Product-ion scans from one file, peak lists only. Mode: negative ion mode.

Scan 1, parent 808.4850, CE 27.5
61.9883 100

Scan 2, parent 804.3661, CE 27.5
61.9883 100

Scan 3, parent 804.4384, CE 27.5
61.9883 100

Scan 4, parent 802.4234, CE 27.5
61.9883 100

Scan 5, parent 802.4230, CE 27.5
61.9883 100
80.9652 2

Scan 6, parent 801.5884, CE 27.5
279.2327 100
280.2361 10

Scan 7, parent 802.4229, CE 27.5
61.9883 100

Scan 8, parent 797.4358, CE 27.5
63.9623 3
71.0138 9
78.9859 9
79.9574 19
80.9652 96
85.0295 4
94.9809 23
101.0244 4
106.9810 4
122.9756 3
125.0245 4
134.9762 6
148.9912 7
152.9862 8
164.9863 14
206.9964 3
225.0072 21
797.4358 100

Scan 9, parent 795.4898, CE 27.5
61.9883 3
125.0971 4
171.1027 2
199.0974 3
200.1056 3
201.1131 3
247.2063 3
291.1965 8
309.2068 100
310.2102 10

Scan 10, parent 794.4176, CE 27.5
61.9883 100
249.1863 2

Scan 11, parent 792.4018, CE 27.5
61.9883 100

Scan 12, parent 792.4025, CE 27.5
61.9883 100

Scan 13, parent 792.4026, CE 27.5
61.9883 100

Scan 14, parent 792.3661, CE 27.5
61.9883 100

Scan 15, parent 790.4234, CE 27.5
61.9883 100
114.9342 4
115.0038 3

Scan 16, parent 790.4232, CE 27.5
61.9883 100

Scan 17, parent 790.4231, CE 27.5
61.9883 100

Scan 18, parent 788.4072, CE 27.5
61.9883 100

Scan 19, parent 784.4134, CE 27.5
61.9883 100
80.9651 6
784.4236 7

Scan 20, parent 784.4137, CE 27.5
61.9883 100
80.9652 5
784.4229 6

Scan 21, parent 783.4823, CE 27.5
61.9884 100
78.9590 55
99.9259 32
106.1402 10
193.9078 13
196.8954 25
255.2333 16
324.0613 10
423.3320 10
559.3872 11
658.8480 12

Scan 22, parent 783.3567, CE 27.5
59.0137 3
61.9883 4
71.0139 3
78.9590 100
96.9696 8
110.0611 2
128.0718 5
152.9958 68
154.0508 2
171.0063 17
313.0327 2
331.0443 3
629.3500 5
783.3568 50

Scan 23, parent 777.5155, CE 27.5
61.9882 4
97.0295 10
137.0974 3
165.1284 4
171.1027 8
193.1230 3
209.1191 2
227.1295 2
247.2065 5
291.1965 47
292.1999 5
309.2070 100
310.2106 11

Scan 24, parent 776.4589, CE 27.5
61.9883 100

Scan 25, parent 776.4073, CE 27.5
61.9883 100

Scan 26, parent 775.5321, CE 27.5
61.9883 100

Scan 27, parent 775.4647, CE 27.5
78.9590 11
79.9573 3
96.9601 100
96.9692 16

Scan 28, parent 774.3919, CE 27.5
61.9883 100

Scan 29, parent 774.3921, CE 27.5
61.9883 100

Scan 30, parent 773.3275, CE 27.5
61.9883 7
78.9590 11
79.9573 4
96.9601 100

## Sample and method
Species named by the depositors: Lycium chinense
Acquired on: Q Exactive
Study: Reference metabolome of Lycium chinense, several tissues, redundant spectra removed
